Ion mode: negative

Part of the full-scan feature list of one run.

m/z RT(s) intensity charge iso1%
143.891 1130 2.3e1 - -
376.692 1130 1.7e1 - -
166.889 1130 1.5e1 - -
449.676 1132 2.7e1 - -
243.850 1132 1.6e1 - -
137.003 1133 2.8e1 - -
359.700 1133 2.2e1 - -
216.821 1133 1.9e1 - -
214.820 1133 1.6e1 - -
413.702 1133 1.6e1 - -
686.489 1133 1.3e1 - -
548.575 1133 1.2e1 - -
782.460 1134 1.3e1 - -
142.890 1135 1.9e1 - -
408.697 1135 1.2e1 - -
184.884 1136 1.4e1 - -
407.688 1136 1.3e1 - -
366.706 1137 2.9e1 - -
144.890 1137 2.1e1 - -
452.652 1137 1.7e1 - -
358.705 1138 2.5e1 - -
589.583 1138 2.2e1 - -
430.660 1138 2.2e1 - -
270.781 1138 1.8e1 - -
508.606 1139 2.6e1 - -
378.696 1139 1.3e1 - -
286.766 1139 1.2e1 - -
218.824 1140 2.3e1 - -
309.767 1140 2.2e1 - -
402.705 1140 2.1e1 - -
454.673 1140 1.7e1 - -
184.881 1140 1.5e1 - -
538.691 1141 2.4e1 - -
668.552 1141 2.2e1 - -
166.882 1141 1.8e1 - -
296.777 1143 2.6e1 - -
238.860 1143 1.9e1 - -
688.476 1143 1.5e1 - -
144.891 1144 2.7e1 - -
146.923 1144 2.6e1 - -
242.856 1144 2.5e1 - -
359.709 1144 2.4e1 - -
394.811 1144 2.1e1 - -
288.765 1144 1.5e1 - -
448.662 1145 3.0e1 - -
145.891 1145 2.3e1 - -
402.690 1145 1.9e1 - -
535.699 1145 1.6e1 - -
314.770 1146 1.8e1 - -
400.704 1146 1.6e1 - -
681.542 1146 1.4e1 - -
358.713 1147 2.3e1 - -
293.762 1147 1.7e1 - -
682.600 1147 1.6e1 - -
642.588 1147 1.5e1 - -
214.821 1147 1.3e1 - -
496.710 1148 1.9e1 - -
340.846 1148 1.7e1 - -
180.854 1148 1.6e1 - -
148.894 1148 1.4e1 - -
220.823 1149 2.6e1 - -
610.615 1149 2.1e1 - -
270.859 1151 2.2e1 - -
274.786 1152 2.0e1 - -
486.654 1152 1.6e1 - -
217.820 1152 1.6e1 - -
276.785 1152 1.4e1 - -
599.559 1152 1.3e1 - -
246.849 1154 2.9e1 - -
222.819 1154 1.6e1 - -
234.862 1154 1.4e1 - -
539.622 1154 1.3e1 - -
220.818 1155 2.7e1 - -
359.705 1155 2.3e1 - -
513.601 1155 2.1e1 - -
217.817 1155 1.8e1 - -
216.824 1155 1.4e1 - -
188.878 1156 1.8e1 - -
403.702 1156 1.1e1 - -
312.772 1157 2.0e1 - -
508.598 1157 1.8e1 - -
275.788 1157 1.5e1 - -
326.742 1157 1.3e1 - -
163.886 1158 1.6e1 - -
317.763 1158 1.3e1 - -
593.542 1159 2.0e1 - -
202.888 1159 1.8e1 - -
436.654 1160 2.3e1 - -
166.887 1160 1.8e1 - -
518.606 1161 1.5e1 - -
146.890 1162 3.0e1 - -
453.671 1162 2.3e1 - -
219.820 1162 1.6e1 - -
444.671 1164 2.5e1 - -
272.782 1165 1.8e1 - -
